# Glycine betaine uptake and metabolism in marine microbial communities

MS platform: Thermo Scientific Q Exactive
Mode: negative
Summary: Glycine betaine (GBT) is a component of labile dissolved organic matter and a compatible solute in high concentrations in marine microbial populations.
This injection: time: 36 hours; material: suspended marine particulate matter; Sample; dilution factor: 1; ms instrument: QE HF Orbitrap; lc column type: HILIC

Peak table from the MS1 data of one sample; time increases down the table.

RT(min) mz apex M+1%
5.82 114.935 6.2e5 -
5.82 173.083 1.9e5 -
5.82 225.089 1.2e5 -
5.84 145.051 5.6e5 -
5.84 228.932 1.9e5 -
5.85 129.091 1.2e5 -
5.87 61.027 3.3e5 -
5.87 61.007 1.9e5 -
5.89 61.003 5.9e5 -
5.89 114.935 4.9e5 -
5.89 61.999 1.5e5 -
5.90 154.087 1.5e5 -
5.90 87.008 1.2e5 -
5.93 325.185 1.3e5 -
5.98 60.870 6.7e5 -
5.98 61.036 3.6e5 -
5.98 87.019 9.4e4 -
5.99 114.935 5.4e5 -
6.01 100.039 1.8e5 -
6.02 61.027 2.9e5 -
6.04 243.062 2.5e5 -
6.04 194.905 2.1e5 -
6.05 61.999 2.2e5 -
6.05 193.050 2.2e5 -
6.05 92.049 1.7e5 -
6.07 60.957 3.5e5 -
6.09 123.901 1.7e5 -
6.09 239.140 1.4e5 -
6.10 96.959 1.3e5 -
6.12 205.159 2.2e5 -
6.12 210.059 2.1e5 -
6.12 125.035 1.3e5 -
6.12 325.184 9.2e4 -
6.13 61.037 1.8e5 -
6.13 152.001 8.1e4 -
6.15 157.051 7.9e5 -
6.15 150.066 7.8e5 -
6.15 186.078 7.7e5 -
6.15 123.055 7.6e5 -
6.15 131.035 7.3e5 -
6.15 159.067 6.9e5 -
6.15 147.067 6.7e5 -
6.15 82.029 6.7e5 -
6.15 118.040 6.7e5 -
6.15 111.055 6.3e5 -
6.15 110.035 6.2e5 -
6.15 122.035 5.9e5 -
6.15 81.045 5.8e5 -
6.15 124.051 5.8e5 -
6.15 86.024 5.4e5 -
6.15 138.066 5.2e5 -
6.15 162.067 5.1e5 -
6.15 95.024 4.9e5 -
6.15 65.997 4.8e5 -
6.15 175.062 4.4e5 -
6.15 162.078 4.2e5 -
6.15 99.019 4.1e5 -
6.15 146.071 4.0e5 -
6.15 177.078 4.0e5 -
6.15 108.019 3.9e5 -
6.15 144.056 3.8e5 -
6.15 149.046 3.8e5 -
6.15 108.056 3.7e5 -
6.15 198.078 3.7e5 -
6.15 172.062 3.6e5 -
6.15 96.056 3.6e5 -
6.15 189.078 3.4e5 -
6.15 173.083 3.3e5 -
6.15 123.067 3.1e5 -
6.15 135.066 3.0e5 -
6.15 202.073 2.9e5 -
6.15 216.089 2.8e5 -
6.15 97.040 2.8e5 -
6.15 69.008 2.8e5 -
6.15 134.071 2.7e5 -
6.15 121.040 2.6e5 -
6.15 185.083 2.5e5 -
6.15 160.062 2.4e5 -
6.15 173.046 2.3e5 -
6.15 67.029 2.3e5 -
6.15 84.019 2.3e5 -
6.15 133.040 2.0e5 -
6.15 165.077 1.9e5 -
6.15 161.046 1.7e5 -
6.15 137.035 1.7e5 -
6.15 191.093 1.7e5 -
6.15 135.056 1.5e5 -
6.15 201.078 1.4e5 -
6.15 174.078 1.4e5 -
6.16 111.019 3.1e5 -
6.19 60.870 6.2e5 -
6.21 114.935 5.3e5 -
6.21 112.998 1.4e5 -
6.21 141.001 1.2e5 -
6.22 66.009 5.9e5 -
6.22 90.009 3.8e5 -
6.22 93.008 3.5e5 -
6.22 74.023 1.6e5 -
6.24 228.015 2.1e5 -
6.24 281.998 1.4e5 -
6.24 137.940 1.3e5 -
6.25 227.201 1.5e5 -
6.25 216.025 1.3e5 -
6.25 90.970 9.5e4 -
6.27 60.957 2.5e5 -
6.27 214.080 2.1e5 -
6.27 160.051 1.4e5 -
6.28 154.087 1.6e5 -
6.28 225.089 1.4e5 -
6.30 60.979 3.6e5 -
6.33 80.916 9.7e4 -
6.35 72.008 1.3e5 -
6.36 122.967 1.2e5 -
6.36 96.976 1.2e5 -
6.38 60.870 7.2e5 -
6.39 61.001 7.8e5 -
6.39 61.009 2.1e5 -
6.39 60.973 2.0e5 -
6.39 228.932 1.2e5 -
6.39 560.876 1.1e5 -
6.41 61.002 5.5e5 -
6.41 281.249 7.2e4 -
6.44 120.056 3.6e5 -
6.44 164.071 2.7e5 -
6.44 147.067 2.2e5 -
6.44 173.083 1.5e5 -
6.47 126.997 4.0e5 -
6.47 144.957 1.7e5 -
6.48 117.018 9.9e4 -
6.52 68.013 2.6e5 -
6.52 65.997 2.0e5 -
6.52 228.017 1.8e5 -
6.52 95.979 1.6e5 -
6.53 145.051 4.9e5 -
6.53 120.056 3.8e5 -
6.53 79.956 2.1e5 -
6.53 124.051 2.0e5 -
6.53 95.024 1.9e5 -
6.53 92.049 1.3e5 -
6.55 114.019 1.5e5 -
6.56 252.938 1.0e5 -
6.58 126.997 6.6e5 -
6.58 114.935 5.3e5 -
6.59 146.973 1.9e5 -
6.59 117.928 1.5e5 -
6.63 90.970 1.1e5 -
6.64 228.015 1.7e5 -
6.66 61.003 3.0e5 -
6.66 294.954 1.8e5 -
6.66 311.169 1.3e5 -
6.69 145.051 7.8e5 -
6.69 92.024 7.2e5 -
6.69 120.056 5.9e5 -
6.69 163.062 4.9e5 -
6.69 105.045 4.6e5 -
6.69 123.055 4.5e5 -
6.69 68.013 4.4e5 -
6.69 121.051 4.4e5 -
6.69 82.029 4.2e5 -
6.69 134.035 4.2e5 -
6.69 130.040 4.1e5 -
6.69 118.040 4.1e5 -
6.69 136.051 4.0e5 -
6.69 131.035 3.9e5 -
6.69 157.051 3.8e5 -
6.69 148.051 3.8e5 -
6.69 133.051 3.8e5 -
6.69 159.067 3.7e5 -
6.69 171.067 3.6e5 -
6.69 110.035 2.9e5 -
6.69 111.055 2.7e5 -
6.69 114.019 2.4e5 -
6.69 162.067 2.3e5 -
6.69 198.078 1.7e5 -
6.69 97.040 1.4e5 -
6.70 125.994 2.6e5 -
6.70 124.051 2.5e5 -
6.70 161.046 1.4e5 -
6.72 61.037 1.7e5 -
6.72 106.980 1.6e5 -
6.74 188.939 1.3e5 -
6.75 164.035 2.3e5 -
6.75 100.039 1.2e5 -
6.77 76.969 3.0e5 -
6.77 209.969 2.1e5 -
6.77 60.975 1.5e5 -
6.78 126.997 6.9e5 -
6.78 114.935 5.4e5 -
6.78 61.027 3.5e5 -
6.80 61.005 2.4e5 -
6.83 145.051 7.7e5 -
6.83 61.002 6.7e5 -
6.83 92.024 5.1e5 -
6.83 150.066 3.7e5 -
6.83 107.043 3.3e5 -
6.83 95.024 2.5e5 -
6.85 126.986 4.2e5 -
6.85 125.990 1.2e5 -
6.85 87.008 1.1e5 -
6.86 60.870 6.1e5 -
